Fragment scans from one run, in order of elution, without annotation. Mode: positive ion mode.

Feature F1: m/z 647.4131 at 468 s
#m/e,Intensity
200.958,1
226.956,1
393.323,1
581.369,10
581.876,6
582.369,2
603.372,1
647.412,100

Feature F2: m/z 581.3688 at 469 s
#m/e,Intensity
307.269,2
581.368,100

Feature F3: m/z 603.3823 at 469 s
#m/e,Intensity
95.086,1
307.269,1
603.382,100

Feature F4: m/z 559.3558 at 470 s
#m/e,Intensity
307.267,2
559.354,100

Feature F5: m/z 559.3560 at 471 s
#m/e,Intensity
307.270,1
559.355,100

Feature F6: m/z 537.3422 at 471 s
#m/e,Intensity
307.268,2
537.342,100

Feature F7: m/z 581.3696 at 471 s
#m/e,Intensity
81.070,1
177.115,1
249.159,1
307.277,1
417.214,1
515.327,11
515.831,3
578.363,1
581.369,100

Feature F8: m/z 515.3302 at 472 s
#m/e,Intensity
89.062,1
133.090,1
307.269,3
308.270,1
515.328,100

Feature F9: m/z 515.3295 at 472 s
#m/e,Intensity
95.087,1
307.269,1
515.329,100

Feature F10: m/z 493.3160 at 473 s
#m/e,Intensity
81.072,1
89.060,1
95.087,1
133.087,1
307.268,3
493.315,100

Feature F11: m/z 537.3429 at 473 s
#m/e,Intensity
200.956,1
307.272,1
537.343,100

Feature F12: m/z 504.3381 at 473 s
#m/e,Intensity
81.072,12
93.071,22
95.087,18
109.102,26
121.031,11
128.956,14
133.090,13
307.269,77
308.275,18
393.216,11
471.304,100
471.802,43
472.307,13
501.388,40

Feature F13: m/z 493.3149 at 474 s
#m/e,Intensity
307.265,1
493.314,100

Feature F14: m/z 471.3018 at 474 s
#m/e,Intensity
89.061,2
95.088,3
109.103,2
133.088,3
149.136,1
200.956,3
307.268,3
471.301,100

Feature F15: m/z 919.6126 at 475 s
#m/e,Intensity
919.612,100

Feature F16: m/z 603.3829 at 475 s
#m/e,Intensity
307.270,1
537.340,1
603.382,100

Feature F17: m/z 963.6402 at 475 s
#m/e,Intensity
226.955,1
294.946,1
831.553,3
832.566,2
961.613,1
963.640,100

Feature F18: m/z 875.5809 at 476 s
#m/e,Intensity
875.581,100

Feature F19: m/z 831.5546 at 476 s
#m/e,Intensity
831.554,100

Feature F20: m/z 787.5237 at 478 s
#m/e,Intensity
787.523,100

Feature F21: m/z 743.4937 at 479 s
#m/e,Intensity
743.493,100

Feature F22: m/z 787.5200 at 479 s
#m/e,Intensity
787.519,100

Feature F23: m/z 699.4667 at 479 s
#m/e,Intensity
699.466,100

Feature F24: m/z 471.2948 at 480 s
#m/e,Intensity
81.069,2
89.059,3
95.086,3
133.086,2
200.951,5
245.226,2
307.250,2
471.294,100

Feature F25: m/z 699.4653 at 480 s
#m/e,Intensity
699.465,100

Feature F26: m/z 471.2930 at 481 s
#m/e,Intensity
95.088,2
161.135,2
200.950,3
469.311,2
471.291,100

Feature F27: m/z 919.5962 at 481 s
#m/e,Intensity
919.596,100

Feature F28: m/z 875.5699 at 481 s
#m/e,Intensity
875.570,100

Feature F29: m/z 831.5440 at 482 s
#m/e,Intensity
831.544,100

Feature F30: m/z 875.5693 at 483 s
#m/e,Intensity
200.951,1
226.949,1
743.497,1
744.494,1
875.571,100

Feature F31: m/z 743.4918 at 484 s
#m/e,Intensity
743.491,100

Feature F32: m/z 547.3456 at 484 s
#m/e,Intensity
283.264,3
284.269,1
307.262,2
547.345,100

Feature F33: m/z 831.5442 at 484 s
#m/e,Intensity
158.964,1
200.951,1
226.949,3
227.208,1
232.912,1
352.894,1
420.890,1
553.254,2
699.465,2
828.166,1
829.527,1
831.544,100

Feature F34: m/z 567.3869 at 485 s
#m/e,Intensity
158.961,1
226.950,2
283.267,1
567.387,100

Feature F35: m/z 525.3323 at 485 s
#m/e,Intensity
283.264,4
523.360,48
525.332,100

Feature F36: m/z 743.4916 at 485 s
#m/e,Intensity
200.952,1
743.491,100

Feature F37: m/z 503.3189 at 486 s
#m/e,Intensity
283.264,6
284.266,1
503.319,100

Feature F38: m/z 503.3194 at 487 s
#m/e,Intensity
128.954,1
283.264,5
284.267,1
501.367,1
503.318,100

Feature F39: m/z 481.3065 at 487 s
#m/e,Intensity
89.060,1
283.263,5
284.261,1
479.333,4
481.305,100

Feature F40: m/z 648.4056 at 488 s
#m/e,Intensity
90.978,1
137.134,2
190.924,1
200.950,4
226.950,2
307.262,14
308.267,2
309.282,4
626.709,2
645.395,1
646.401,1
646.894,1
648.405,100

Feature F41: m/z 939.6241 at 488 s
#m/e,Intensity
226.952,1
283.263,1
939.622,100

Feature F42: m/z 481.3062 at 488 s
#m/e,Intensity
216.924,2
283.268,2
479.335,17
481.304,100

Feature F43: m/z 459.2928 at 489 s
#m/e,Intensity
283.263,10
284.262,4
457.347,4
459.292,100

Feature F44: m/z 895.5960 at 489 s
#m/e,Intensity
895.596,100

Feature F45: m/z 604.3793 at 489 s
#m/e,Intensity
89.060,1
90.977,1
200.953,1
307.261,1
309.279,2
582.690,1
604.379,100

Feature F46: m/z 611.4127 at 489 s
#m/e,Intensity
200.952,5
201.956,1
226.951,1
336.928,1
582.366,20
582.865,8
609.372,1
611.414,100

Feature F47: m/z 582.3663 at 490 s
#m/e,Intensity
309.279,2
310.284,1
582.366,100

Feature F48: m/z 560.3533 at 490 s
#m/e,Intensity
309.279,3
310.284,1
560.352,100

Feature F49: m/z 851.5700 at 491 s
#m/e,Intensity
851.570,100

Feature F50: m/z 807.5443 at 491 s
#m/e,Intensity
807.543,100

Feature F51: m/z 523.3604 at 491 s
#m/e,Intensity
95.088,1
133.087,1
243.121,1
309.278,14
310.281,3
437.241,1
489.326,2
489.822,2
521.322,2
523.360,100

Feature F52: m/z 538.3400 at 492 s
#m/e,Intensity
200.950,1
309.279,3
310.282,1
538.340,100

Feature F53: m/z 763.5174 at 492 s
#m/e,Intensity
763.518,100

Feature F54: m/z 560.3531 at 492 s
#m/e,Intensity
158.963,1
218.920,1
226.949,1
309.279,2
560.353,100

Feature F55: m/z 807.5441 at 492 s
#m/e,Intensity
200.949,2
216.921,1
226.952,1
307.262,1
310.924,1
336.931,1
764.790,1
774.487,1
774.990,1
804.524,1
805.508,1
807.545,100

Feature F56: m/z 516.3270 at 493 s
#m/e,Intensity
309.278,3
310.280,1
516.327,100

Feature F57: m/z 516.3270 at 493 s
#m/e,Intensity
309.279,3
310.282,1
516.327,100

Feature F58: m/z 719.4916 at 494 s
#m/e,Intensity
719.492,100

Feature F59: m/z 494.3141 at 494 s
#m/e,Intensity
309.280,3
310.283,1
494.313,100

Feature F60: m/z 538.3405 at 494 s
#m/e,Intensity
90.976,4
200.950,24
216.921,9
282.287,4
472.298,5
472.796,4
538.340,100

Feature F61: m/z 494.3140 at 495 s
#m/e,Intensity
158.964,1
309.281,2
331.175,1
494.313,100

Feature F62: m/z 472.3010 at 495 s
#m/e,Intensity
140.067,2
200.952,3
208.892,1
237.147,1
309.276,4
472.300,100

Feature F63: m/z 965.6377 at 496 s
#m/e,Intensity
158.966,1
226.950,5
310.278,1
352.908,1
420.890,1
430.914,1
488.872,1
833.567,2
834.533,1
877.570,1
962.615,1
962.665,1
963.611,3
965.636,100

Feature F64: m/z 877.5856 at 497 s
#m/e,Intensity
877.586,100

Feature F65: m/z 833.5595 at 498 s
#m/e,Intensity
833.560,100

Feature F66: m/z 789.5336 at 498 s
#m/e,Intensity
789.534,100

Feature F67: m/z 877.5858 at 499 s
#m/e,Intensity
200.952,7
216.922,3
226.952,3
336.927,3
404.914,2
745.508,21
746.514,7
790.528,2
810.498,4
856.865,4
857.204,3
875.558,5
876.040,4
877.584,100

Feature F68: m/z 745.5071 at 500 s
#m/e,Intensity
745.507,100

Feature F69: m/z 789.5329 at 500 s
#m/e,Intensity
787.996,1
789.533,100

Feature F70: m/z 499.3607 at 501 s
#m/e,Intensity
90.976,3
158.964,13
226.948,4
499.361,100

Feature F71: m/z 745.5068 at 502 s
#m/e,Intensity
200.952,2
226.950,1
336.928,1
743.464,2
743.964,1
745.507,100

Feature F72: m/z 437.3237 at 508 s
#m/e,Intensity
435.305,23
437.325,100

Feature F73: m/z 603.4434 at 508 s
#m/e,Intensity
128.954,5
200.952,10
216.922,2
226.949,3
600.367,2
601.430,7
603.445,100

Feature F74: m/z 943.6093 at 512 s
#m/e,Intensity
90.979,5
158.966,3
177.111,3
200.951,8
226.951,17
307.265,13
308.266,5
328.888,4
941.583,4
943.607,100

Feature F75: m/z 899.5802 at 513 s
#m/e,Intensity
90.976,2
158.964,3
200.952,1
216.926,3
226.951,9
307.262,2
308.263,1
336.931,1
420.892,3
556.874,2
881.881,2
896.549,2
897.554,1
899.577,100

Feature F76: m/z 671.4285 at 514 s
#m/e,Intensity
64.977,4
128.954,5
158.960,4
200.954,15
226.953,6
651.742,7
668.406,5
671.428,100

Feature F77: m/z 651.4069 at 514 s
#m/e,Intensity
649.413,100
651.406,6

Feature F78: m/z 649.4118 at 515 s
#m/e,Intensity
90.977,7
200.952,9
226.953,8
615.422,32
616.426,16
647.416,9
647.464,6
649.414,100

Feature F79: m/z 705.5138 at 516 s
#m/e,Intensity
90.977,5
133.086,5
158.965,19
200.951,10
226.950,38
362.927,7
605.894,11
702.191,7
702.487,10
703.475,5
705.511,100

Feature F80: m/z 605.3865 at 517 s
#m/e,Intensity
200.950,13
216.929,1
226.952,2
264.932,1
311.296,3
336.924,1
602.371,1
603.375,1
603.417,1
605.386,100

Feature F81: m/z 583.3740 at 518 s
#m/e,Intensity
184.889,1
311.293,2
581.351,1
583.374,100

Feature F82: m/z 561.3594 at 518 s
#m/e,Intensity
226.952,1
311.295,3
312.300,1
559.422,1
559.505,1
561.360,100

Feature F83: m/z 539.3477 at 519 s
#m/e,Intensity
200.952,4
256.260,1
282.278,1
311.293,4
312.296,1
537.265,1
539.346,100

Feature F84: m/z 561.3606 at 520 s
#m/e,Intensity
218.925,3
226.953,3
311.295,2
559.513,3
561.361,100

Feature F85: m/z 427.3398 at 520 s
#m/e,Intensity
90.976,7
158.963,13
226.948,2
427.341,100

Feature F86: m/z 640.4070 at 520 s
#m/e,Intensity
200.951,5
283.262,7
311.292,4
539.351,4
638.601,4
640.407,100

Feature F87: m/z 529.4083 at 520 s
#m/e,Intensity
184.891,2
200.951,7
226.953,3
311.295,14
430.109,3
529.407,100

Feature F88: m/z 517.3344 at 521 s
#m/e,Intensity
128.953,1
311.295,2
312.296,1
517.335,100

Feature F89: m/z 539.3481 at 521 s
#m/e,Intensity
64.978,9
200.952,29
282.276,3
283.283,3
284.294,3
311.293,4
539.348,100

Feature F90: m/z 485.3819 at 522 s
#m/e,Intensity
226.949,2
228.232,4
256.261,2
283.260,4
311.296,19
312.300,5
483.307,2
485.382,100

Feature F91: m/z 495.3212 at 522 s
#m/e,Intensity
90.977,2
158.964,4
184.888,3
226.954,2
242.848,2
311.294,4
495.321,100

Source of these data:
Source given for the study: Marine Sediment
MS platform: impact
Run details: material: marine reef sediment; method: C18 RP-UHPLC, positive mode, Bruker maXis Impact; extract: 50% methanol
Title: SEED Sediment Samples Dec 2018
Repository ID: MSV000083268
